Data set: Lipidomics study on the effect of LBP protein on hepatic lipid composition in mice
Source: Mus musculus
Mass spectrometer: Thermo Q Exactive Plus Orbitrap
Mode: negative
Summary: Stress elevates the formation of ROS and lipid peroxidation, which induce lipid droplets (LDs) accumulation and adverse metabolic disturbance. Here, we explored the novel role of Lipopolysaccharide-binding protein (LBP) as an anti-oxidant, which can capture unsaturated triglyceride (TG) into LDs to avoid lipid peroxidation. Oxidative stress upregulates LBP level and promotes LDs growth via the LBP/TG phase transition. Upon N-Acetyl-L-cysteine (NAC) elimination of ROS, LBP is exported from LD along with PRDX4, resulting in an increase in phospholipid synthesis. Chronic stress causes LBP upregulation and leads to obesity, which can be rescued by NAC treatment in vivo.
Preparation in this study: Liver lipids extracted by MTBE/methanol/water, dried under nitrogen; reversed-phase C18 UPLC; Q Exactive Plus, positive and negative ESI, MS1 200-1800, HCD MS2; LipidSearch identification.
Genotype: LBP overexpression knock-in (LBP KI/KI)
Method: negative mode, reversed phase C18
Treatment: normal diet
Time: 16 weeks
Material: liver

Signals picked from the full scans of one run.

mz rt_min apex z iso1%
835.215 2.29 9.1e4 - -
378.087 2.29 6.8e4 - -
887.236 2.29 4.9e4 - -
360.972 2.29 4.5e4 - -
363.873 2.29 4.4e4 - -
203.091 2.29 4.2e4 - -
865.247 2.31 1.6e5 1 32
767.228 2.31 1.2e5 - -
676.235 2.31 9.8e4 - -
697.353 2.31 9.3e4 - -
725.261 2.31 8.6e4 - -
949.202 2.31 5.5e4 - -
903.202 2.31 5.4e4 - -
541.133 2.31 4.0e4 - -
933.235 2.33 1.1e5 - -
657.275 2.33 8.6e4 - -
229.996 2.33 6.7e4 - -
809.231 2.33 4.6e4 - -
1001.220 2.33 4.6e4 - -
664.416 2.36 1.8e5 1 39
608.249 2.36 8.8e4 - -
698.421 2.36 4.9e4 - -
684.405 2.38 4.4e4 - -
685.138 2.38 4.0e4 - -
608.806 2.42 4.0e4 - -
233.929 2.42 3.9e4 - -
526.348 2.45 1.1e5 1 48
655.418 2.45 5.6e4 - -
511.301 2.45 5.3e4 - -
436.280 2.47 1.1e5 1 28
680.410 2.47 4.4e4 - -
214.992 2.47 4.1e4 - -
226.916 2.47 3.9e4 - -
622.331 2.49 5.3e4 - -
523.086 2.49 4.3e4 - -
552.364 2.51 4.4e4 - -
466.291 2.58 1.6e5 1 27
438.296 2.58 5.3e4 - -
297.984 2.58 4.0e4 - -
312.252 2.58 3.9e4 - -
762.414 2.60 6.0e4 1 50
612.831 2.60 4.4e4 - -
462.296 2.60 4.1e4 - -
526.846 2.60 3.9e4 - -
582.816 2.63 4.5e4 - -
680.817 2.63 4.1e4 - -
462.815 2.63 3.8e4 - -
598.790 2.65 3.9e4 - -
514.831 2.67 4.2e4 - -
613.333 2.72 1.8e5 1 34
374.904 2.72 4.6e4 - -
336.856 2.72 4.0e4 - -
720.442 2.77 5.9e4 1 47
497.393 2.79 5.7e4 - -
372.899 2.81 2.6e5 - -
560.817 2.81 4.2e4 - -
636.384 2.83 4.7e4 - -
706.818 2.83 3.8e4 - -
728.807 2.86 4.0e4 - -
908.293 2.88 6.7e4 - -
688.308 2.88 6.1e4 - -
513.340 2.88 4.6e4 - -
305.915 2.88 4.4e4 - -
306.935 2.90 2.3e5 - -
834.290 2.90 1.7e5 1 31
280.936 2.90 1.4e5 - -
204.955 2.90 1.3e5 - -
626.317 2.90 8.4e4 1 42
694.304 2.90 6.9e4 - -
710.289 2.90 6.7e4 - -
713.281 2.90 6.7e4 - -
720.307 2.90 4.4e4 - -
762.290 2.90 3.9e4 - -
612.385 2.90 3.9e4 - -
275.148 2.90 3.9e4 - -
750.327 2.90 3.9e4 - -
469.866 2.90 3.7e4 - -
772.320 2.93 2.5e5 1 33
698.316 2.93 2.4e5 1 32
766.304 2.93 2.4e5 1 31
620.320 2.93 1.5e5 - -
558.330 2.93 1.3e5 - -
840.306 2.93 1.0e5 - -
902.277 2.93 9.3e4 1 46
682.339 2.93 5.6e4 - -
652.320 2.93 5.0e4 - -
585.348 2.93 4.8e4 - -
488.891 2.93 4.7e4 - -
778.274 2.93 4.1e4 - -
467.240 2.93 3.9e4 - -
363.874 2.93 3.9e4 - -
325.860 2.93 3.9e4 - -
508.337 2.95 2.2e5 1 29
850.261 2.95 6.2e4 - -
782.273 2.95 5.2e4 - -
464.852 2.95 3.9e4 - -
247.808 2.97 1.9e5 - -
714.287 2.97 8.7e4 - -
736.270 2.97 6.7e4 - -
214.949 2.97 4.7e4 - -
970.264 2.97 4.6e4 - -
221.080 2.97 3.7e4 - -
455.861 2.97 3.7e4 - -
666.395 2.99 9.5e4 1 37
219.843 2.99 4.2e4 - -
327.252 2.99 3.7e4 - -
327.231 3.02 1.3e5 - -
594.375 3.02 1.1e5 - -
301.540 3.04 5.2e4 - -
205.070 3.04 3.7e4 - -
580.231 3.06 6.3e4 - -
648.218 3.06 5.8e4 - -
716.205 3.06 5.6e4 - -
820.241 3.06 4.7e4 - -
299.000 3.06 4.6e4 - -
578.274 3.06 4.4e4 - -
784.192 3.06 4.0e4 - -
752.255 3.09 1.1e5 1 33
249.806 3.09 8.0e4 - -
610.264 3.11 2.0e5 1 32
600.256 3.11 8.1e4 - -
632.254 3.11 4.8e4 - -
684.267 3.13 1.9e5 1 22
678.251 3.13 1.7e5 1 26
746.238 3.13 1.3e5 1 40
814.225 3.13 8.8e4 - -
538.264 3.13 6.0e4 - -
882.210 3.13 5.1e4 - -
578.343 3.13 4.8e4 - -
606.252 3.13 4.6e4 - -
578.864 3.13 4.0e4 - -
830.193 3.13 4.0e4 - -
564.327 3.13 3.7e4 - -
344.133 3.13 3.7e4 - -
301.544 3.15 4.8e4 - -
570.843 3.17 7.6e4 - -
283.226 3.17 3.8e4 - -
207.101 3.17 3.8e4 - -
506.322 3.20 8.8e4 - -
627.348 3.22 1.7e5 1 26
215.066 3.22 4.6e4 - -
513.340 3.22 4.2e4 - -
310.868 3.22 4.2e4 - -
225.895 3.22 4.0e4 - -
303.231 3.29 8.0e4 - -
510.878 3.29 4.4e4 - -
458.860 3.29 4.2e4 - -
560.817 3.31 4.0e4 - -
604.807 3.33 4.0e4 - -
466.897 3.33 3.8e4 - -
660.820 3.40 9.7e4 - -
518.829 3.40 6.6e4 - -
692.447 3.40 5.5e4 - -
342.245 3.40 4.9e4 - -
530.802 3.43 5.2e4 - -
294.883 3.43 4.4e4 - -
592.833 3.45 1.5e5 - -
215.066 3.47 4.3e4 - -
288.934 3.50 1.8e5 - -
446.843 3.50 4.9e4 - -
303.143 3.50 4.2e4 - -
502.856 3.52 6.5e4 - -
455.247 3.52 4.3e4 - -
582.374 3.54 1.1e5 1 41
452.860 3.54 1.0e5 - -
328.878 3.54 4.0e4 - -
279.231 3.57 4.5e4 - -
696.791 3.57 3.9e4 - -
316.885 3.59 1.5e5 - -
463.286 3.59 7.5e4 - -
536.819 3.59 3.9e4 - -
550.861 3.61 8.8e4 - -
464.311 3.61 6.1e4 - -
269.138 3.61 3.8e4 - -
640.838 3.63 4.9e4 - -
378.855 3.66 5.6e4 - -
544.843 3.66 4.1e4 - -
466.327 3.70 7.5e4 - -
332.858 3.70 7.0e4 - -
734.764 3.70 3.9e4 - -
494.322 3.75 7.9e4 - -
501.857 3.77 4.7e4 - -
722.458 3.79 1.4e5 - -
214.949 3.79 4.9e4 - -
406.878 3.79 3.7e4 - -
378.842 3.82 3.9e4 - -
228.797 3.84 9.8e4 - -
349.873 3.84 9.3e4 - -
723.461 3.86 5.9e4 - -
553.456 3.86 4.7e4 - -
238.869 3.86 3.8e4 - -
599.317 3.91 1.6e5 - -
540.327 3.91 1.2e5 1 34
390.869 3.91 7.0e4 - -
576.860 3.95 1.9e5 - -
498.846 3.95 8.5e4 - -
654.803 3.95 6.6e4 - -
786.775 3.95 4.5e4 - -
215.066 3.95 3.8e4 - -
482.873 3.98 8.6e4 - -
427.856 3.98 5.1e4 - -
214.952 3.98 4.5e4 - -
526.845 3.98 4.2e4 - -
802.750 3.98 4.1e4 - -
462.815 4.00 6.3e4 - -
262.878 4.00 3.9e4 - -
438.871 4.00 3.7e4 - -
456.858 4.02 2.5e5 1 18
472.831 4.02 1.4e5 - -
540.818 4.02 9.6e4 - -
586.816 4.02 7.1e4 - -
404.843 4.02 5.5e4 - -
722.789 4.02 4.8e4 - -
323.184 4.02 4.0e4 - -
223.096 4.07 4.0e4 - -
770.796 4.07 3.8e4 - -
388.871 4.14 2.3e5 - -
711.216 4.14 2.0e5 - -
336.856 4.14 1.7e5 - -
225.895 4.14 1.4e5 - -
361.887 4.14 1.3e5 - -
307.854 4.14 1.3e5 - -
617.151 4.14 1.2e5 - -
665.211 4.14 1.2e5 - -
503.159 4.14 1.1e5 - -
429.874 4.14 1.1e5 - -
443.828 4.14 1.0e5 - -
503.878 4.14 9.8e4 - -
285.907 4.14 9.7e4 - -
260.770 4.14 9.0e4 - -
207.929 4.14 7.2e4 - -
375.841 4.14 6.9e4 - -
264.765 4.14 6.4e4 - -
539.135 4.14 6.2e4 - -
232.930 4.14 5.5e4 - -
233.929 4.14 5.5e4 - -
497.862 4.14 5.4e4 - -
359.869 4.14 5.0e4 - -
328.902 4.14 4.9e4 - -
505.798 4.14 4.5e4 - -
207.974 4.14 4.3e4 - -
221.841 4.14 3.7e4 - -
513.340 4.16 4.7e4 - -
441.889 4.16 4.1e4 - -
319.887 4.16 4.0e4 - -
394.828 4.18 5.1e4 - -
363.873 4.18 4.4e4 - -
550.279 4.20 1.3e5 1 22
601.276 4.20 9.0e4 1 32
669.263 4.20 5.6e4 - -
595.259 4.20 5.3e4 - -
447.906 4.23 4.8e4 - -
272.897 4.23 4.0e4 - -
508.873 4.25 2.6e5 - -
356.920 4.25 9.3e4 - -
430.859 4.25 7.3e4 - -
310.855 4.25 5.6e4 - -
214.949 4.25 4.7e4 - -
248.898 4.27 2.0e5 - -
596.390 4.27 1.6e5 1 35
786.775 4.27 5.5e4 - -
526.865 4.27 3.9e4 - -
506.858 4.30 4.4e4 - -
734.763 4.30 4.1e4 - -
245.101 4.30 3.7e4 - -
434.869 4.32 4.3e4 - -
770.796 4.34 4.0e4 - -
243.945 4.36 4.1e4 - -
225.148 4.36 3.7e4 - -
215.064 4.38 4.5e4 - -
414.887 4.41 8.6e4 - -
411.878 4.43 4.8e4 - -
271.005 4.43 4.4e4 - -
444.888 4.43 4.2e4 - -
289.936 4.43 4.0e4 - -
336.856 4.45 1.1e5 - -
239.948 4.45 1.0e5 - -
225.895 4.45 1.0e5 - -
262.767 4.45 1.0e5 - -
365.882 4.45 7.0e4 - -
257.210 4.45 4.3e4 - -
252.776 4.45 4.2e4 - -
221.840 4.45 3.8e4 - -
450.842 4.48 4.8e4 - -
638.830 4.52 6.4e4 - -
508.337 4.54 7.6e4 - -
264.871 4.54 4.8e4 - -
520.847 4.56 8.8e4 - -
400.845 4.56 8.0e4 - -
467.187 4.56 4.0e4 - -
712.767 4.56 4.0e4 - -
289.883 4.59 6.6e4 - -
582.816 4.59 5.9e4 - -
441.188 4.59 5.8e4 - -
517.169 4.59 3.8e4 - -
644.847 4.61 1.2e5 - -
467.317 4.61 8.2e4 1 49
706.816 4.61 5.4e4 - -
254.937 4.63 8.0e4 - -
748.805 4.63 5.1e4 - -
215.024 4.63 4.6e4 - -
256.234 4.63 4.1e4 - -
301.544 4.66 4.8e4 - -
323.184 4.68 3.7e4 - -
479.317 4.70 9.6e4 - -
566.834 4.70 9.1e4 - -
680.817 4.70 4.7e4 - -
325.904 4.70 4.6e4 - -
310.868 4.70 3.9e4 - -
524.845 4.72 2.1e5 - -
434.869 4.72 4.7e4 - -
384.872 4.74 1.5e5 - -
734.824 4.74 4.0e4 - -
446.828 4.81 5.8e4 - -
612.831 4.81 4.7e4 - -
455.860 4.84 3.9e4 - -
618.848 4.86 8.5e4 - -
650.800 4.86 6.4e4 - -
598.789 4.86 5.8e4 - -
708.824 4.86 3.8e4 - -
492.895 4.88 8.5e4 - -
214.992 4.88 5.2e4 - -
438.871 4.88 4.7e4 - -
305.915 4.88 4.5e4 - -
540.327 4.90 9.2e4 - -
495.843 4.90 4.0e4 - -
786.774 4.92 5.3e4 - -
469.866 4.95 4.3e4 - -
422.942 4.95 4.0e4 - -
628.804 4.97 4.6e4 - -
672.793 5.06 4.4e4 - -
239.948 5.06 4.2e4 - -
370.276 5.08 6.5e4 - -
282.250 5.08 4.2e4 - -
712.834 5.13 7.6e4 - -
495.843 5.13 4.7e4 - -
734.762 5.15 4.4e4 - -
284.193 5.15 3.7e4 - -
396.889 5.17 7.7e4 - -
780.822 5.17 3.7e4 - -
754.821 5.20 4.2e4 - -
295.189 5.20 4.1e4 - -
215.066 5.24 4.7e4 - -
301.539 5.24 4.5e4 - -
923.500 5.26 1.2e5 1 50
804.502 5.26 7.0e4 - -
472.913 5.26 3.8e4 - -
215.024 5.29 5.0e4 - -
214.949 5.29 4.4e4 - -
503.158 5.29 3.7e4 - -
395.891 5.31 6.6e4 - -
336.891 5.31 4.6e4 - -
527.355 5.31 3.9e4 - -
341.304 5.31 3.8e4 - -
232.930 5.33 3.9e4 - -
779.203 5.35 4.6e4 - -
370.884 5.40 5.3e4 - -
494.358 5.42 4.4e4 - -
628.870 5.44 4.7e4 - -
453.923 5.44 4.5e4 - -
214.992 5.44 4.4e4 - -
770.795 5.44 4.3e4 - -
502.856 5.44 4.0e4 - -
472.333 5.44 4.0e4 - -
259.932 5.44 3.8e4 - -
671.292 5.47 4.7e4 - -
582.816 5.49 5.3e4 - -
666.776 5.49 4.8e4 - -
303.143 5.49 3.9e4 - -
424.908 5.51 7.8e4 - -
463.893 5.51 3.7e4 - -
553.455 5.53 8.5e4 1 50
635.362 5.53 8.1e4 1 40
458.860 5.53 3.8e4 - -
215.986 5.53 3.7e4 - -
422.942 5.55 3.9e4 - -
539.135 5.55 3.7e4 - -
665.211 5.58 5.3e4 - -
301.545 5.58 4.7e4 - -
786.775 5.60 4.8e4 - -
214.952 5.60 4.5e4 - -
311.932 5.60 4.1e4 - -
511.849 5.64 4.0e4 - -
722.789 5.69 4.2e4 - -
252.776 5.71 5.3e4 - -
380.711 5.71 4.2e4 - -
803.526 5.73 6.1e4 - -
582.806 5.76 4.5e4 - -
804.570 5.80 5.3e4 - -
260.770 5.80 4.8e4 - -
233.929 5.80 3.8e4 - -
540.327 5.82 6.3e4 - -
522.192 5.82 3.8e4 - -
653.460 5.87 4.3e4 - -
792.791 5.87 4.2e4 - -
503.158 5.87 4.1e4 - -
238.869 5.87 3.8e4 - -
672.793 5.89 4.6e4 - -
933.485 5.91 1.1e5 1 69
1001.473 5.91 4.3e4 - -
